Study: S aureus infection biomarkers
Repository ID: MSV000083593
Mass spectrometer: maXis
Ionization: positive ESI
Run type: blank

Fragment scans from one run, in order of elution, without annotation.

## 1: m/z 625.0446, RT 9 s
{393.970, 4} | {455.985, 4} | {475.989, 4} | {477.990, 6} | {540.006, 16} | {541.005, 4} | {558.020, 6} | {622.028, 100} | {623.031, 32}

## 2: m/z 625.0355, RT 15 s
{393.971, 3} | {455.985, 4} | {475.995, 5} | {477.990, 7} | {540.008, 14} | {541.010, 5} | {558.021, 5} | {622.031, 100} | {623.032, 29}

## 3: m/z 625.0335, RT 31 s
{393.969, 5} | {455.983, 4} | {475.988, 5} | {477.986, 6} | {540.002, 15} | {541.002, 4} | {558.010, 5} | {622.024, 100} | {623.028, 33}

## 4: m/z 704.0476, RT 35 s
{490.988, 5} | {602.026, 10} | {644.010, 100} | {645.014, 18}

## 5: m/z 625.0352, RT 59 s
{393.970, 3} | {475.992, 4} | {477.989, 6} | {540.004, 14} | {541.009, 3} | {558.016, 5} | {622.027, 100} | {623.031, 28}

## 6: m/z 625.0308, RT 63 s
{393.970, 4} | {475.995, 4} | {477.989, 6} | {540.007, 17} | {541.011, 4} | {558.015, 5} | {622.029, 100} | {623.032, 33}

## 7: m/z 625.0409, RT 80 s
{393.970, 4} | {455.984, 3} | {475.992, 4} | {477.992, 7} | {540.004, 14} | {541.008, 4} | {558.012, 5} | {622.028, 100} | {623.030, 35}

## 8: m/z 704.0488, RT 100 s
{123.125, 14} | {486.792, 5} | {602.028, 6} | {642.013, 5} | {643.940, 8} | {644.011, 100} | {645.014, 15}

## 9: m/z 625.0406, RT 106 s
{393.969, 4} | {455.986, 4} | {475.994, 3} | {477.990, 7} | {540.006, 16} | {541.008, 5} | {558.017, 6} | {622.030, 100} | {623.032, 34}

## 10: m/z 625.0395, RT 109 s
{393.969, 5} | {455.986, 4} | {477.988, 7} | {540.006, 17} | {541.009, 5} | {558.017, 5} | {622.028, 100} | {623.032, 34}

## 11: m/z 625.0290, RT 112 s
{393.969, 4} | {455.986, 4} | {475.993, 4} | {477.988, 8} | {540.006, 16} | {541.009, 3} | {558.021, 6} | {622.028, 100} | {623.031, 33}

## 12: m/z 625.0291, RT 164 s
{393.969, 4} | {413.975, 3} | {455.984, 3} | {475.993, 4} | {477.987, 7} | {540.006, 16} | {541.006, 4} | {558.013, 5} | {622.026, 100} | {623.030, 31}

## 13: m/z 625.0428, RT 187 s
{393.971, 4} | {413.975, 3} | {455.989, 4} | {475.994, 5} | {477.990, 8} | {540.006, 18} | {541.008, 3} | {558.020, 6} | {622.030, 100} | {623.032, 34}

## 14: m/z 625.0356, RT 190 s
{393.972, 3} | {455.986, 4} | {475.994, 3} | {477.991, 6} | {540.006, 15} | {541.010, 3} | {558.018, 5} | {622.030, 100} | {623.034, 33}

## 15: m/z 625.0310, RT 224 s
{393.970, 5} | {455.987, 4} | {475.993, 4} | {477.990, 7} | {540.005, 16} | {541.009, 3} | {558.017, 6} | {622.028, 100} | {623.030, 29}

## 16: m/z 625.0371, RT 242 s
{393.970, 4} | {413.975, 3} | {415.969, 3} | {475.993, 4} | {477.988, 7} | {540.005, 16} | {541.010, 4} | {558.017, 6} | {622.028, 100} | {623.030, 31}

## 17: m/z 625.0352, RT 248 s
{393.969, 4} | {415.970, 3} | {455.986, 4} | {475.992, 4} | {477.989, 8} | {540.006, 15} | {541.008, 4} | {558.018, 6} | {622.028, 100} | {623.032, 33}

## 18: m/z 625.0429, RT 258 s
{393.971, 4} | {455.987, 4} | {475.993, 4} | {477.987, 8} | {540.005, 15} | {541.010, 5} | {558.017, 6} | {622.029, 100} | {623.033, 34}

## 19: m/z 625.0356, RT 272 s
{393.969, 5} | {455.986, 4} | {475.995, 5} | {477.988, 7} | {540.005, 18} | {541.006, 4} | {558.015, 6} | {622.028, 100} | {623.032, 31}

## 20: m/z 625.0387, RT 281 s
{393.969, 5} | {413.974, 3} | {415.968, 3} | {455.986, 4} | {475.994, 5} | {477.988, 7} | {540.005, 15} | {558.018, 5} | {622.029, 100} | {623.031, 35}

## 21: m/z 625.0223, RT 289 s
{393.971, 5} | {475.994, 5} | {477.991, 7} | {540.008, 16} | {541.009, 4} | {558.017, 5} | {622.030, 100} | {623.033, 35}

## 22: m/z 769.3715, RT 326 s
{110.072, 11} | {120.079, 50} | {129.104, 12} | {130.063, 11} | {144.081, 12} | {159.092, 15} | {184.073, 17} | {207.112, 100} | {208.115, 22} | {235.108, 18}

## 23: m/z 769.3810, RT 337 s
{120.080, 83} | {129.102, 13} | {136.075, 14} | {159.091, 24} | {184.070, 28} | {187.073, 12} | {207.112, 100} | {208.115, 12} | {235.107, 32} | {310.179, 24}

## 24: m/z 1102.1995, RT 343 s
{120.079, 12} | {129.101, 15} | {130.041, 14} | {136.074, 30} | {147.076, 19} | {248.118, 30} | {270.134, 14} | {416.211, 100} | {440.208, 16} | {702.337, 13}

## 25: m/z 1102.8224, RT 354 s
{120.080, 32} | {129.102, 29} | {136.076, 37} | {147.076, 31} | {216.096, 31} | {248.125, 58} | {270.144, 22} | {416.213, 100} | {417.219, 29} | {440.215, 37}

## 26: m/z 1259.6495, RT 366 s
{120.080, 12} | {136.075, 18} | {147.078, 15} | {248.124, 17} | {270.143, 18} | {398.200, 22} | {416.215, 100} | {417.233, 15} | {422.203, 16} | {440.222, 17}

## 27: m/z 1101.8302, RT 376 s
{120.078, 37} | {136.075, 55} | {147.077, 28} | {230.121, 16} | {248.123, 42} | {270.148, 32} | {398.198, 26} | {416.213, 100} | {417.221, 32} | {440.215, 25}

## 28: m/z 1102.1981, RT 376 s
{120.078, 56} | {136.076, 39} | {147.075, 34} | {169.094, 18} | {230.107, 15} | {248.122, 40} | {270.146, 23} | {398.202, 17} | {416.218, 100} | {440.222, 18}

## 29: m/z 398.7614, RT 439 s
{124.997, 15} | {163.015, 31} | {184.074, 32} | {313.202, 16} | {319.194, 28} | {331.211, 16} | {337.203, 100} | {338.204, 25} | {339.223, 21} | {355.212, 17}

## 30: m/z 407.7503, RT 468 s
{124.998, 38} | {157.014, 27} | {163.015, 54} | {167.038, 18} | {170.992, 21} | {184.072, 100} | {185.007, 16} | {189.003, 34} | {262.249, 21} | {334.163, 19}

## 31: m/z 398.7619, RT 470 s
{124.999, 12} | {163.013, 13} | {184.074, 21} | {264.260, 9} | {319.192, 10} | {331.211, 12} | {337.203, 100} | {338.219, 10} | {339.213, 18} | {340.227, 8}

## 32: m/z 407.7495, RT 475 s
{124.998, 36} | {163.014, 33} | {174.985, 11} | {184.073, 100} | {185.009, 13} | {189.006, 20} | {190.999, 14} | {262.253, 16} | {264.268, 14} | {334.169, 14}

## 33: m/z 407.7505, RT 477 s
{124.998, 21} | {163.015, 52} | {174.991, 20} | {184.073, 100} | {189.006, 22} | {203.020, 11} | {262.254, 15} | {264.264, 15} | {334.168, 13} | {352.181, 12}

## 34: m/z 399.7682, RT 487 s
{115.964, 10} | {125.000, 21} | {163.019, 9} | {184.073, 100} | {186.082, 9} | {264.264, 9} | {319.192, 9} | {337.204, 25} | {338.206, 10} | {339.218, 17}

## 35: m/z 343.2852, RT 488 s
{87.104, 5} | {124.999, 21} | {184.072, 100} | {236.242, 6} | {264.264, 46} | {265.273, 7}

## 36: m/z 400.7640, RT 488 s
{86.086, 10} | {115.962, 10} | {124.996, 19} | {163.013, 13} | {184.042, 9} | {184.071, 100} | {185.076, 8} | {264.267, 15} | {337.201, 16} | {339.223, 9}

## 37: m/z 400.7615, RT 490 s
{124.999, 12} | {163.014, 17} | {169.020, 8} | {184.072, 100} | {264.263, 10} | {313.195, 7} | {319.189, 10} | {331.216, 8} | {337.201, 31} | {339.223, 16}

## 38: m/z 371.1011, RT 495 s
{167.056, 14} | {266.998, 44} | {268.977, 38} | {281.048, 16} | {283.025, 15} | {285.010, 100} | {286.007, 27} | {299.060, 65} | {300.064, 16} | {303.022, 27}

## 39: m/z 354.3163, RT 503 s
{86.091, 4} | {98.981, 4} | {124.999, 25} | {184.070, 100} | {185.072, 11} | {236.233, 7} | {262.249, 10} | {263.253, 5} | {264.266, 39} | {265.264, 7}

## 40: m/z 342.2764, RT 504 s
{98.986, 5} | {124.998, 13} | {184.073, 100} | {185.071, 10} | {262.223, 8} | {262.248, 19} | {263.251, 5} | {264.252, 12} | {264.273, 16}

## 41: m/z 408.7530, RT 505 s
{124.998, 11} | {140.985, 10} | {163.015, 20} | {174.991, 9} | {176.988, 12} | {184.071, 100} | {185.009, 12} | {189.006, 14} | {191.000, 10} | {264.264, 10}

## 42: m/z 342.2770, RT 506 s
{81.067, 4} | {96.081, 5} | {125.000, 28} | {184.072, 100} | {185.075, 6} | {262.254, 19} | {263.258, 7} | {264.273, 9} | {265.278, 5} | {284.295, 6}

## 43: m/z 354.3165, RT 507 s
{86.097, 5} | {124.999, 13} | {184.072, 100} | {185.078, 10} | {212.877, 3} | {236.238, 7} | {262.254, 9} | {263.251, 5} | {264.266, 36} | {265.267, 6}

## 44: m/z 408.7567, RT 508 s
{125.000, 19} | {131.002, 9} | {163.016, 22} | {169.010, 8} | {170.996, 9} | {181.028, 9} | {184.072, 100} | {189.006, 25} | {199.022, 17} | {262.248, 9}

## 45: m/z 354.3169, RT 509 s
{98.984, 9} | {99.064, 7} | {124.999, 16} | {184.072, 100} | {185.074, 10} | {236.236, 6} | {262.254, 7} | {263.261, 7} | {264.268, 53} | {265.266, 8}

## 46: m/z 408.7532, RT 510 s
{125.003, 20} | {142.999, 12} | {163.013, 17} | {169.013, 13} | {174.987, 14} | {184.071, 100} | {189.004, 13} | {191.000, 12} | {262.248, 11} | {264.268, 23}

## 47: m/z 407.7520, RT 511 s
{124.999, 32} | {163.016, 23} | {174.991, 10} | {184.072, 100} | {185.012, 10} | {189.005, 18} | {199.024, 7} | {262.253, 11} | {263.255, 6} | {264.264, 18}

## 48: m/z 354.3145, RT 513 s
{86.097, 6} | {124.998, 19} | {184.073, 100} | {185.079, 12} | {186.078, 6} | {236.242, 5} | {262.252, 7} | {263.279, 7} | {264.268, 32} | {265.270, 6}

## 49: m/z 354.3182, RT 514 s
{86.088, 5} | {117.072, 4} | {124.999, 15} | {184.074, 100} | {185.073, 9} | {186.073, 3} | {262.248, 6} | {263.248, 3} | {264.268, 33} | {265.271, 13}

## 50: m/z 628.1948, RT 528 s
{223.062, 64} | {225.043, 47} | {285.009, 61} | {299.060, 63} | {300.061, 19} | {355.069, 100} | {356.070, 42} | {357.066, 22} | {359.029, 36} | {371.101, 18}

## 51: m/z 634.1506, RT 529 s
{224.065, 13} | {226.061, 15} | {285.021, 11} | {299.062, 12} | {301.066, 12} | {356.069, 10} | {357.060, 16} | {360.029, 12} | {362.027, 10} | {634.152, 100}

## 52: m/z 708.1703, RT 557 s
{184.071, 24} | {299.063, 6} | {301.054, 5} | {355.072, 4} | {356.070, 6} | {357.064, 10} | {358.068, 6} | {359.027, 4} | {361.024, 7} | {708.170, 100}

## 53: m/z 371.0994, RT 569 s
{167.055, 11} | {169.034, 9} | {266.999, 26} | {268.977, 35} | {281.054, 10} | {283.032, 25} | {285.009, 100} | {286.005, 22} | {299.061, 45} | {303.019, 26}

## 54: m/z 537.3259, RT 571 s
{253.040, 100} | {254.046, 20} | {271.054, 11} | {282.275, 58} | {283.281, 12} | {309.104, 87} | {310.105, 24} | {365.166, 70} | {366.173, 14} | {421.230, 13}

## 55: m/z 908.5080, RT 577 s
{104.107, 7} | {146.984, 5} | {184.072, 7} | {283.015, 26} | {303.988, 7} | {305.980, 100} | {306.979, 22} | {906.428, 6} | {906.488, 10} | {908.506, 23}

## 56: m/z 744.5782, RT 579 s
{167.053, 8} | {184.071, 100} | {225.040, 6} | {239.090, 8} | {299.060, 18} | {300.060, 9} | {301.053, 6} | {359.026, 10} | {360.026, 6} | {385.269, 8}

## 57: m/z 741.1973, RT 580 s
{149.044, 15} | {167.054, 43} | {225.042, 26} | {239.094, 34} | {299.060, 100} | {300.061, 25} | {344.975, 17} | {359.026, 50} | {360.027, 16} | {415.035, 20}

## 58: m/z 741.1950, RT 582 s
{167.054, 46} | {225.042, 25} | {239.094, 33} | {299.061, 100} | {300.062, 24} | {344.975, 15} | {355.069, 16} | {359.027, 51} | {360.028, 14} | {415.034, 18}

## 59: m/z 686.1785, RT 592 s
{184.072, 25} | {223.062, 100} | {225.041, 62} | {285.006, 31} | {297.081, 25} | {299.060, 94} | {300.062, 25} | {355.068, 75} | {359.026, 23} | {429.087, 21}

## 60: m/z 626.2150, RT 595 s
{223.063, 58} | {225.041, 62} | {285.009, 60} | {299.060, 100} | {300.062, 26} | {355.069, 95} | {356.071, 44} | {359.027, 38} | {623.029, 97} | {624.035, 32}

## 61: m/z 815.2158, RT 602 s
{167.054, 32} | {184.072, 63} | {225.042, 21} | {239.094, 57} | {285.009, 32} | {299.060, 86} | {355.069, 100} | {356.068, 32} | {357.067, 19} | {359.029, 33}

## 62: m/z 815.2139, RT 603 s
{167.055, 45} | {184.072, 48} | {225.042, 34} | {239.094, 74} | {285.008, 33} | {299.061, 86} | {300.063, 21} | {355.069, 100} | {356.068, 41} | {359.028, 35}

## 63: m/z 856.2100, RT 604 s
{223.062, 21} | {299.062, 19} | {300.063, 22} | {355.070, 38} | {356.070, 36} | {357.066, 55} | {359.025, 17} | {361.027, 22} | {373.092, 16} | {856.210, 100}

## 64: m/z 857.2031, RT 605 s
{146.983, 12} | {301.067, 12} | {355.069, 19} | {356.073, 16} | {357.066, 19} | {358.065, 19} | {360.029, 11} | {361.022, 14} | {855.205, 100} | {857.203, 78}

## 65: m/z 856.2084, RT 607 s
{223.061, 34} | {299.060, 20} | {300.062, 22} | {355.073, 35} | {356.068, 55} | {357.068, 48} | {358.065, 24} | {361.026, 24} | {373.102, 19} | {856.204, 100}

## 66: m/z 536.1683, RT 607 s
{149.046, 13} | {167.057, 43} | {239.095, 17} | {281.054, 17} | {282.282, 30} | {299.062, 100} | {300.061, 23} | {344.978, 18} | {345.974, 16} | {415.036, 15}

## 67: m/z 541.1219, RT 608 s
{167.055, 6} | {169.050, 3} | {282.291, 4} | {283.039, 2} | {299.060, 6} | {300.065, 6} | {301.060, 10} | {302.054, 3} | {346.973, 3} | {541.120, 100}

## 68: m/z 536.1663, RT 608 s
{167.054, 42} | {225.042, 11} | {239.096, 15} | {281.050, 19} | {299.062, 100} | {300.060, 28} | {301.057, 12} | {344.976, 22} | {359.029, 15} | {415.037, 13}

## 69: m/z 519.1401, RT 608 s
{149.044, 12} | {167.056, 49} | {239.092, 14} | {281.053, 17} | {299.061, 100} | {300.063, 34} | {301.059, 19} | {344.974, 29} | {345.968, 11} | {359.028, 10}

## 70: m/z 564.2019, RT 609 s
{281.282, 9} | {282.276, 100} | {299.299, 10} | {309.330, 13} | {310.309, 65} | {311.315, 20} | {327.333, 7} | {395.227, 5}

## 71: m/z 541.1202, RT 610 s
{167.055, 6} | {168.053, 3} | {169.052, 3} | {282.276, 2} | {299.063, 4} | {300.061, 5} | {301.058, 7} | {302.059, 2} | {346.968, 2} | {541.121, 100}

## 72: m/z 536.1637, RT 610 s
{149.043, 13} | {167.056, 40} | {225.043, 13} | {239.094, 13} | {281.050, 19} | {282.279, 15} | {299.061, 100} | {300.061, 29} | {344.974, 21} | {415.036, 13}

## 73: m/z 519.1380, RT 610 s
{167.055, 38} | {225.042, 18} | {239.094, 14} | {281.053, 14} | {283.032, 10} | {299.062, 100} | {300.059, 15} | {301.056, 17} | {344.974, 18} | {345.974, 11}

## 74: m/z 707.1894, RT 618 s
{184.071, 10} | {223.069, 4} | {225.060, 4} | {299.082, 4} | {300.062, 5} | {358.069, 3} | {361.023, 4} | {705.106, 5} | {705.190, 100} | {707.189, 55}

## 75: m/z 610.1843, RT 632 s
{167.054, 45} | {221.081, 15} | {239.093, 72} | {285.007, 62} | {299.059, 56} | {300.060, 16} | {355.066, 100} | {356.067, 35} | {357.064, 19} | {418.992, 23}

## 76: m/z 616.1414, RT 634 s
{167.054, 22} | {239.094, 35} | {241.095, 21} | {287.007, 30} | {301.059, 29} | {356.070, 34} | {357.064, 37} | {358.066, 41} | {359.064, 25} | {616.141, 100}

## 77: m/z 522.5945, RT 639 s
{298.343, 10} | {522.591, 100}

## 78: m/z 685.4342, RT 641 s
{519.259, 1} | {685.435, 100}

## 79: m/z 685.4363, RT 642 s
{553.332, 1} | {685.434, 100}

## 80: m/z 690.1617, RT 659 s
{167.052, 25} | {169.048, 24} | {225.044, 22} | {226.042, 28} | {241.092, 24} | {357.065, 28} | {359.029, 38} | {360.029, 34} | {361.028, 57} | {690.157, 100}

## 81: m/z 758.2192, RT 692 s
{167.053, 35} | {184.072, 63} | {225.041, 37} | {239.093, 37} | {299.061, 100} | {355.069, 23} | {359.026, 53} | {360.031, 18} | {415.032, 26} | {429.092, 20}

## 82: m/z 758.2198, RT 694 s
{167.057, 32} | {184.072, 44} | {225.041, 31} | {239.094, 40} | {299.060, 100} | {300.063, 28} | {355.068, 30} | {359.029, 52} | {415.035, 32} | {503.105, 19}

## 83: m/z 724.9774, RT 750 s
{582.017, 18} | {602.033, 9} | {681.951, 18} | {683.959, 22} | {701.963, 100} | {702.965, 20} | {703.961, 47} | {711.954, 16} | {713.945, 9} | {724.977, 8}

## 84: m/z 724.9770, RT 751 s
{582.015, 17} | {602.029, 9} | {681.952, 14} | {683.947, 26} | {685.952, 11} | {701.964, 100} | {702.966, 16} | {703.962, 44} | {711.948, 17} | {724.966, 7}

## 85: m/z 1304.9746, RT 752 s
{683.948, 21} | {685.946, 7} | {701.961, 100} | {702.962, 14} | {703.961, 46} | {704.953, 5} | {711.955, 11} | {713.951, 3} | {724.976, 4} | {1304.972, 13}
